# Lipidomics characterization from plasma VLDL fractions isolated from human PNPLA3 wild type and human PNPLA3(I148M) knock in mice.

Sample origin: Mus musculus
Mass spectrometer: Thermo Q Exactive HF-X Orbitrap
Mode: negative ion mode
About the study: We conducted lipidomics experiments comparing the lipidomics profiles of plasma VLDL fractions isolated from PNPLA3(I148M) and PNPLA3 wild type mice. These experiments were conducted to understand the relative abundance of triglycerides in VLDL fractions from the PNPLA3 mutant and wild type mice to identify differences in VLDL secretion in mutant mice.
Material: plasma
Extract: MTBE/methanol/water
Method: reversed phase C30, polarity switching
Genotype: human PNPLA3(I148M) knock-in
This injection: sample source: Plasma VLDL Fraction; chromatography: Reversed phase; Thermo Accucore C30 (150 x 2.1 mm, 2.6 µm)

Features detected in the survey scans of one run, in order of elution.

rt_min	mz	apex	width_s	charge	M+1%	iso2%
26.79	202.918	1.4e5	66	-	-	-
26.82	248.949	9.0e4	17	-	-	-
26.83	217.865	2.2e5	6	-	-	-
26.83	232.932	1.7e5	5	-	-	-
26.83	205.839	1.5e5	6	-	-	-
26.83	207.837	1.4e5	5	-	-	-
26.83	250.981	1.1e5	9	-	-	-
26.83	229.916	1.1e5	5	-	-	-
26.83	237.930	1.1e5	8	-	-	-
26.83	531.799	8.9e4	5	-	-	-
26.84	299.919	2.2e5	4	-	-	-
26.84	392.820	2.1e5	5	-	-	-
26.84	248.993	2.0e5	33	-	-	-
26.84	745.611	1.9e5	4	1	58	-
26.84	200.919	1.8e5	68	-	-	-
26.84	424.888	1.7e5	4	-	-	-
26.84	249.041	1.6e5	6	-	-	-
26.84	311.169	1.4e5	4	-	-	-
26.84	390.822	1.3e5	4	-	-	-
26.84	248.997	1.2e5	15	-	-	-
26.84	260.916	1.2e5	3	-	-	-
26.84	242.176	1.1e5	4	-	-	-
26.84	426.886	1.1e5	6	-	-	-
26.84	247.105	9.4e4	5	-	-	-
26.84	273.034	7.6e4	9	-	-	-
26.84	224.895	5.6e4	20	-	-	-
26.84	357.904	5.0e4	11	-	-	-
26.84	244.114	4.8e4	5	-	-	-
26.84	316.096	4.6e4	5	-	-	-
26.84	266.910	4.6e4	21	-	-	-
26.84	250.159	4.6e4	36	-	-	-
26.84	230.041	4.6e4	91	-	-	-
26.86	249.006	1.3e5	13	-	-	-
26.86	248.945	1.2e5	12	-	-	-
26.86	224.855	9.5e4	15	-	-	-
26.86	334.898	5.1e4	17	-	-	-
26.92	384.935	4.1e4	5	-	-	-
26.94	236.930	1.9e5	4	-	-	-
26.94	303.914	1.8e5	4	-	-	-
26.94	299.919	1.6e5	6	-	-	-
